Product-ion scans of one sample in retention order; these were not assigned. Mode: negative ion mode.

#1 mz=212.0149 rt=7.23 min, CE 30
148.1117 100
146.0961 46
141.0000 34
92.0490 30
136.0422 22
156.0109 20
212.0124 8
134.0267 6

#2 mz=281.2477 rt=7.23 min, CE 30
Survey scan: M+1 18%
281.2476 100
281.3214 1

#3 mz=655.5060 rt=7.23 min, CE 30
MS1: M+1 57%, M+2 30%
617.9340 100
291.0944 92
216.1367 92
287.3091 89
274.2642 85

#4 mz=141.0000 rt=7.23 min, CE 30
88.1547 100
76.6965 96

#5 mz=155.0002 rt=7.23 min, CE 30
72.9915 100
141.3429 27
96.9583 27
79.2283 26
73.1438 26
79.5704 26

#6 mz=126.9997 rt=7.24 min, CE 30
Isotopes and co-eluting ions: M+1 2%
98.3141 100
80.0222 92
97.0545 84

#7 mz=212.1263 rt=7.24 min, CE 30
148.1116 100
146.0960 51
92.0489 32
140.9999 31
156.0108 23
136.0422 21
134.0265 5

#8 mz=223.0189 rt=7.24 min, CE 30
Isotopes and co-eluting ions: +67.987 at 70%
141.0153 100
91.9203 4
160.1280 3
134.1438 3

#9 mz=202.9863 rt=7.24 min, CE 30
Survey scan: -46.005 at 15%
174.9910 100
160.9755 46
202.9867 38
132.9799 7
159.0121 4

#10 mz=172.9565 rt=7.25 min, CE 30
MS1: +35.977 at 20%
154.9458 100
172.9565 21
76.9684 2

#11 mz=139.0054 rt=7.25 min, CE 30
96.9585 100
139.0060 32
83.1993 5
103.6316 5
95.4541 5
71.4135 5

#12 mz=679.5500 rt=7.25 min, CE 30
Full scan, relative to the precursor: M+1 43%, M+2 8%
158.7288 100
75.3806 99
203.8337 95
74.8540 83
84.5005 77

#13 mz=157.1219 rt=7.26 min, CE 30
157.1219 100
113.9246 70
98.9377 22
75.0073 11
93.0525 4
89.0232 3
92.0489 2
113.0959 2
114.8979 2

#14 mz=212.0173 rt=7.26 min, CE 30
148.1116 100
146.0960 49
140.9999 33
92.0489 31
136.0421 25
156.0110 20
134.0265 6

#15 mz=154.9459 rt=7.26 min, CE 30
154.9458 100
72.9915 6
116.0410 1
98.8639 1

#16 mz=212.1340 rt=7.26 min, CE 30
148.1116 100
146.0960 47
141.0000 37
92.0490 33
136.0422 24
156.0108 21
134.0266 7

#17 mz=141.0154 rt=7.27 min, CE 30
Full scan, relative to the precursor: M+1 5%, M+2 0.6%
104.0281 100
136.2427 86
86.7807 80

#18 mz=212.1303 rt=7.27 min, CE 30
148.1116 100
146.0959 50
140.9998 36
92.0490 32
156.0109 24
136.0424 24

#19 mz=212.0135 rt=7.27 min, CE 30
148.1116 100
146.0959 49
140.9999 35
92.0489 31
156.0111 22
136.0422 18

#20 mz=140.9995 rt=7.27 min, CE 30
75.6942 100
108.9491 86

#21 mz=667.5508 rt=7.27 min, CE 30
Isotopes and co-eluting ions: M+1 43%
304.1985 100
304.2339 81
103.9846 67
426.8492 64
203.8982 59

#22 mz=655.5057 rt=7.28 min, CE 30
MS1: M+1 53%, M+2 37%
174.1871 100
480.4391 92
391.7180 85
147.0638 81

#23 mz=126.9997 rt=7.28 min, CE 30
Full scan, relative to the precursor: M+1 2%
73.4884 100
78.4944 94

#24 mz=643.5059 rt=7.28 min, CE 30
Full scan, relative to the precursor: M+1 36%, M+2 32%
197.1507 100
304.2182 31
116.1476 26
266.8005 24
566.0842 23

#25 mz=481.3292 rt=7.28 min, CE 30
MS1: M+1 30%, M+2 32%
391.2353 100
371.1699 30
146.8841 24

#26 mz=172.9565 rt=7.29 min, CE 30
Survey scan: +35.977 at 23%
154.9458 100
172.9564 19
76.9684 2

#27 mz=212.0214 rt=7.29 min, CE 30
148.1116 100
146.0959 49
141.0001 35
92.0490 33
156.0108 27
136.0421 22
134.0266 6

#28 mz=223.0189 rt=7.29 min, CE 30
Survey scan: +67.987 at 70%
141.0153 100
116.9710 4
203.0922 3
99.0044 3

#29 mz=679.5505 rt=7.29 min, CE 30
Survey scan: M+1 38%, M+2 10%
599.3497 100
215.0894 97
250.7194 92
553.1750 91
99.9598 84
325.9998 81
143.9196 76

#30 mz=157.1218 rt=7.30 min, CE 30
157.1219 100
113.9246 76
98.9377 21
75.0073 12
93.0522 5
113.0957 3
94.0690 2

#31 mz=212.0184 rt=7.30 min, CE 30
148.1116 100
146.0959 44
140.9999 30
92.0490 29
156.0108 24
136.0422 20
134.0266 8

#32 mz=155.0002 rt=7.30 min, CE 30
72.9914 100
113.6165 22
99.4203 21

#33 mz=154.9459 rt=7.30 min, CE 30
154.9459 100
72.9916 6
94.9791 1
110.0984 1

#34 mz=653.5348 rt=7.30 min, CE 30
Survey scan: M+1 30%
201.3631 100
593.9908 82
396.7536 72
117.5387 71
299.7136 69

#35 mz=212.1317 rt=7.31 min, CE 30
148.1116 100
146.0959 49
92.0490 33
140.9999 31
136.0422 28
156.0111 19
134.0267 6

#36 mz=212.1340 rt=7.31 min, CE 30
148.1116 100
146.0960 46
140.9999 35
92.0490 32
136.0422 25
156.0111 24
134.0269 5

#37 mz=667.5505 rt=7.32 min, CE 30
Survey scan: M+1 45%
202.2860 100
134.5941 82
97.4488 77
175.3114 73
385.0851 66
196.2980 63
101.2462 62
103.4424 62

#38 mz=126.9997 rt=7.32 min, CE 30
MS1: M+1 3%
77.9419 100

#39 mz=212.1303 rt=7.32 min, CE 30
148.1117 100
146.0959 48
141.0000 32
92.0489 31
156.0111 24
136.0422 23
134.0266 5

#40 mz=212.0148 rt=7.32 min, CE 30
148.1117 100
146.0960 51
92.0491 34
141.0000 30
136.0421 25
156.0106 22

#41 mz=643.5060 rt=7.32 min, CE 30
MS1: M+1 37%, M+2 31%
203.9118 100
94.3951 94
450.1073 89
93.0198 82
107.5021 75

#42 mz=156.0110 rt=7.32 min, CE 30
156.0110 100
92.0490 50
79.9796 4
78.9717 3

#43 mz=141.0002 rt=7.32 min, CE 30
133.4657 100
79.4761 96

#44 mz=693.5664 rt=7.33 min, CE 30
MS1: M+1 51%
169.3093 100
72.0035 92
90.3447 91
204.5710 88
164.9561 88
129.3261 86
74.6976 82

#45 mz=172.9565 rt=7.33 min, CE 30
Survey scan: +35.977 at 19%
154.9458 100
172.9564 20
76.9685 2

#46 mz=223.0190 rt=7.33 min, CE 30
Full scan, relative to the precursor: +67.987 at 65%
141.0154 100
99.0045 5
78.8875 3

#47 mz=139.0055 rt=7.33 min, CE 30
96.9586 100
139.0057 26
75.0674 4
85.3783 4
77.3184 4

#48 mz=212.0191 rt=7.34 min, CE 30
148.1117 100
146.0960 49
141.0000 36
92.0490 31
136.0421 24
156.0110 24
134.0266 7

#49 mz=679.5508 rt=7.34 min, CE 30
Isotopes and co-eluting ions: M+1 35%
201.5319 100
75.3427 79
158.3974 63
640.4986 60
76.3438 53
70.1608 52
82.7296 50

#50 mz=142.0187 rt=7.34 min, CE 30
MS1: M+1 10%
94.9085 100
116.8370 85
75.9870 78

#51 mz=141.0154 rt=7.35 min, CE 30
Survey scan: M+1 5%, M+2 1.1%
79.8493 100

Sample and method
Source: Homo sapiens
Instrument: Thermo Q Exactive Plus Orbitrap
Study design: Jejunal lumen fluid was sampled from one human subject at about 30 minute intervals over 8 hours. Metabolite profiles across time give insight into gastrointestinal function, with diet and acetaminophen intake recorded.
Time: time point 8
Material: jejunum lumen supernatant
Method: CSH, negative mode
Sample: factor: Time point 8
Dataset: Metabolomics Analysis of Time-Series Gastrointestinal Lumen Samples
